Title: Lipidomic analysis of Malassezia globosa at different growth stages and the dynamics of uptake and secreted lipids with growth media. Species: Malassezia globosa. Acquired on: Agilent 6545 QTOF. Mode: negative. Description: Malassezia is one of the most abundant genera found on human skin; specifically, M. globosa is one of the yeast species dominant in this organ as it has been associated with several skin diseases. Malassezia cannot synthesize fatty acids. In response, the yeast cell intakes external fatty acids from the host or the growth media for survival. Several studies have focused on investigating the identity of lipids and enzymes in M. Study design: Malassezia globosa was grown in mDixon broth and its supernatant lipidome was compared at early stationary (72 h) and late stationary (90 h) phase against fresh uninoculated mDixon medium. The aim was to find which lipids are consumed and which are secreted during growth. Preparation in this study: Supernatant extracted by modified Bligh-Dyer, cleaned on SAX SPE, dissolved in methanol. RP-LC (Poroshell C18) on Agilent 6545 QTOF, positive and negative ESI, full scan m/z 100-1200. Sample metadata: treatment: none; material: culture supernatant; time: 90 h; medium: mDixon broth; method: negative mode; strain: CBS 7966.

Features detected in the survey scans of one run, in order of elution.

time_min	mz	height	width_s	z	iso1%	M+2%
3.77	565.302	1.1e3	3	1	43	-
3.77	293.179	9.4e2	10	-	-	-
3.79	105.017	1.4e3	4	-	-	-
3.81	174.006	1.1e3	4	-	-	-
3.83	163.908	9.7e2	4	-	-	-
3.87	246.026	1.0e3	2	-	-	-
3.87	249.022	1.4e3	3	-	-	-
3.88	161.005	9.5e2	2	-	-	-
3.89	182.988	1.2e3	6	-	-	-
3.89	169.834	2.4e3	14	-	-	-
3.89	339.328	9.4e2	12	-	-	-
3.90	157.871	1.3e3	6	-	-	-
3.92	109.041	1.4e3	8	-	-	-
3.94	223.798	1.8e3	7	-	-	-
3.97	130.042	1.0e3	2	-	-	-
3.97	1053.869	9.9e2	12	-	-	-
3.99	879.612	1.5e3	3	1	57	-
4.01	225.796	1.1e3	4	-	-	-
4.01	105.017	1.6e3	3	-	-	-
4.03	138.860	1.0e3	4	-	-	-
4.03	299.260	1.5e3	3	1	34	-
4.04	219.029	1.2e3	8	-	-	-
4.04	175.022	1.4e3	6	-	-	-
4.06	473.284	2.2e3	3	1	36	-
4.09	218.032	1.3e3	8	-	-	-
4.09	385.241	1.1e3	6	-	-	-
4.09	386.240	1.3e3	5	-	-	-
4.09	297.225	1.2e3	4	-	-	-
4.10	129.020	1.0e3	2	-	-	-
4.11	179.014	1.0e3	7	-	-	-
4.12	387.238	9.5e2	4	-	-	-
4.13	119.025	1.2e3	3	-	-	-
4.13	247.025	1.2e3	11	-	-	-
4.16	233.009	1.1e3	2	-	-	-
4.18	176.827	1.0e3	1	-	-	-
4.19	155.874	1.4e3	13	-	-	-
4.21	315.255	1.8e3	4	-	-	-
4.21	177.016	1.1e3	8	-	-	-
4.24	452.282	1.5e3	4	1	34	31
4.24	501.111	1.4e3	5	1	44	-
4.24	107.025	1.4e3	7	-	-	-
4.24	406.259	1.4e3	6	-	-	-
4.24	699.531	1.4e3	3	1	41	-
4.25	423.249	1.7e3	3	-	-	-
4.25	382.279	2.2e3	4	-	-	-
4.25	426.287	2.1e3	3	1	32	-
4.25	364.268	1.7e3	4	-	-	-
4.25	374.248	1.4e3	3	-	-	-
4.25	452.264	1.2e3	3	-	-	-
4.25	425.288	1.2e3	3	-	-	-
4.26	677.549	2.4e3	3	1	45	-
4.26	401.267	2.3e3	3	-	-	-
4.27	499.113	1.9e3	3	1	30	-
4.27	105.017	1.2e3	6	-	-	-
4.27	269.213	9.9e2	3	-	-	-
4.29	121.041	9.3e2	2	-	-	-
4.29	221.024	1.0e3	4	-	-	-
4.30	359.282	9.3e2	3	-	-	-
4.33	174.828	1.6e3	7	-	-	-
4.33	147.009	1.1e3	4	-	-	-
4.34	116.026	1.4e3	12	-	-	-
4.34	957.968	9.4e2	2	-	-	-
4.37	246.026	1.1e3	3	-	-	-
4.42	219.028	1.4e3	12	-	-	-
4.45	133.010	2.2e3	5	-	-	-
4.47	168.836	2.5e3	46	-	-	-
4.47	327.275	9.6e2	6	-	-	-
4.48	201.023	1.4e3	2	-	-	-
4.48	104.997	1.1e3	4	-	-	-
4.49	284.269	1.2e3	7	-	-	-
4.49	113.003	1.1e3	3	-	-	-
4.49	187.004	1.2e3	19	-	-	-
4.50	177.016	1.0e3	2	-	-	-
4.51	247.025	1.3e3	7	-	-	-
4.53	149.004	9.5e2	3	-	-	-
4.54	109.041	1.3e3	2	-	-	-
4.54	220.028	1.2e3	4	-	-	-
4.55	119.025	1.2e3	3	-	-	-
4.57	233.009	1.2e3	5	-	-	-
4.59	182.989	1.3e3	5	-	-	-
4.59	161.005	1.2e3	4	-	-	-
4.60	175.004	1.5e3	10	-	-	-
4.62	157.872	1.2e3	2	-	-	-
4.63	130.000	1.2e3	4	-	-	-
4.65	116.025	1.6e3	5	-	-	-
4.65	180.923	9.6e2	3	-	-	-
4.69	411.256	9.4e2	4	-	-	-
4.69	130.041	1.1e3	5	-	-	-
4.71	148.008	1.0e3	5	-	-	-
4.73	177.016	1.4e3	1	-	-	-
4.76	219.029	1.4e3	2	-	-	-
4.82	121.041	1.1e3	1	-	-	-
4.82	105.017	1.1e3	3	-	-	-
4.85	218.031	1.1e3	5	-	-	-
4.85	225.795	1.0e3	15	-	-	-
4.86	109.041	1.6e3	3	-	-	-
4.87	116.026	1.4e3	8	-	-	-
4.88	146.966	1.1e3	5	-	-	-
4.88	247.026	1.1e3	3	-	-	-
4.89	104.021	9.9e2	2	-	-	-
4.90	1295.796	9.8e2	21	-	-	-
4.90	174.007	1.4e3	3	-	-	-
4.90	247.024	1.1e3	6	-	-	-
4.91	130.000	1.4e3	2	-	-	-
4.94	109.041	1.6e3	11	-	-	-
4.95	838.585	2.0e3	5	1	49	15
4.96	352.287	2.5e3	4	1	21	-
4.99	174.828	1.5e3	12	-	-	-
4.99	414.302	1.2e3	5	-	-	-
5.02	182.989	1.2e3	2	-	-	-
5.03	146.966	1.3e3	3	-	-	-
5.05	177.017	1.3e3	3	-	-	-
5.05	263.035	9.4e2	3	-	-	-
5.06	147.008	1.1e3	1	-	-	-
5.10	160.009	1.0e3	6	-	-	-
5.11	247.024	1.2e3	1	-	-	-
5.12	113.003	1.1e3	2	-	-	-
5.13	838.586	1.1e3	4	1	54	-
5.13	255.233	1.2e3	2	-	-	-
5.15	221.024	1.3e3	8	-	-	-
5.15	187.003	1.1e3	3	-	-	-
5.16	180.923	9.8e2	6	-	-	-
5.16	247.024	9.4e2	7	-	-	-
5.16	249.021	1.7e3	2	-	-	-
5.18	339.329	1.1e3	3	-	-	-
5.18	285.245	2.0e3	5	-	-	-
5.18	129.021	1.3e3	4	-	-	-
5.18	161.004	1.0e3	4	-	-	-
5.21	119.025	1.6e3	2	-	-	-
5.22	220.028	1.4e3	3	-	-	-
5.25	171.831	1.5e3	8	-	-	-
5.27	176.020	1.4e3	3	-	-	-
5.27	177.016	1.0e3	7	-	-	-
5.28	302.222	1.0e3	5	-	-	-
5.31	232.013	1.6e3	4	-	-	-
5.31	130.041	9.6e2	6	-	-	-
5.33	175.021	1.7e3	3	-	-	-
5.35	155.874	1.3e3	8	-	-	-
5.39	160.009	1.0e3	5	-	-	-
5.39	105.017	1.3e3	5	-	-	-
5.41	176.020	1.2e3	2	-	-	-
5.42	174.007	1.6e3	11	-	-	-
5.42	163.908	1.1e3	3	-	-	-
5.42	246.026	1.3e3	4	-	-	-
5.46	116.026	1.3e3	9	-	-	-
5.46	247.025	1.0e3	5	-	-	-
5.49	277.218	2.2e3	4	1	20	-
5.50	105.017	1.4e3	3	-	-	-
5.52	160.009	1.0e3	4	-	-	-
5.53	107.025	1.7e3	2	-	-	-
5.53	186.007	1.1e3	2	-	-	-
5.53	218.032	9.8e2	5	-	-	-
5.54	177.017	1.2e3	5	-	-	-
5.55	119.026	1.0e3	10	-	-	-
5.56	247.023	1.1e3	12	-	-	-
5.59	221.800	1.3e3	3	-	-	-
5.59	284.269	1.2e3	3	-	-	-
5.65	223.798	1.4e3	8	-	-	-
5.67	262.038	9.5e2	3	-	-	-
5.67	113.003	1.4e3	5	-	-	-
5.71	146.965	1.3e3	4	-	-	-
5.72	104.997	1.0e3	8	-	-	-
5.73	119.025	1.4e3	2	-	-	-
5.76	255.233	1.2e3	4	-	-	-
5.77	175.021	1.4e3	15	-	-	-
5.77	149.004	1.0e3	5	-	-	-
5.78	227.202	1.8e3	4	-	-	-
5.78	1415.873	9.9e2	10	-	-	-
5.81	191.017	1.0e3	4	-	-	-
5.82	105.017	1.7e3	4	-	-	-
5.83	220.028	1.0e3	6	-	-	-
5.84	177.017	1.1e3	6	-	-	-
5.85	203.034	1.0e3	2	-	-	-
5.88	837.524	1.3e3	5	1	52	-
5.88	881.550	1.2e3	5	1	48	-
5.89	174.007	1.4e3	7	-	-	-
5.89	173.027	9.4e2	5	-	-	-
5.91	174.827	1.7e3	2	-	-	-
5.91	366.285	1.1e3	3	-	-	-
5.91	749.471	1.0e3	7	-	-	-
5.91	705.445	9.6e2	5	-	-	-
5.92	408.275	1.5e3	4	1	36	-
5.92	428.302	1.4e3	4	-	-	-
5.92	384.294	9.9e2	5	-	-	-
5.92	681.582	9.8e2	2	-	-	-
5.92	206.015	9.8e2	3	-	-	-
5.92	376.263	1.1e3	5	-	-	-
5.92	403.283	1.1e3	3	-	-	-
5.92	143.901	9.9e2	3	-	-	-
5.92	156.013	9.5e2	2	-	-	-
5.93	793.497	1.2e3	7	-	-	-
5.93	425.265	1.1e3	4	-	-	-
5.93	139.007	1.1e3	8	-	-	-
5.93	453.300	1.0e3	2	-	-	-
5.95	207.010	9.7e2	4	-	-	-
5.96	145.052	1.0e3	2	-	-	-
5.96	825.554	1.0e3	4	1	51	-
5.99	174.024	1.6e3	5	-	-	-
6.00	231.011	1.0e3	4	-	-	-
6.04	232.013	1.2e3	4	-	-	-
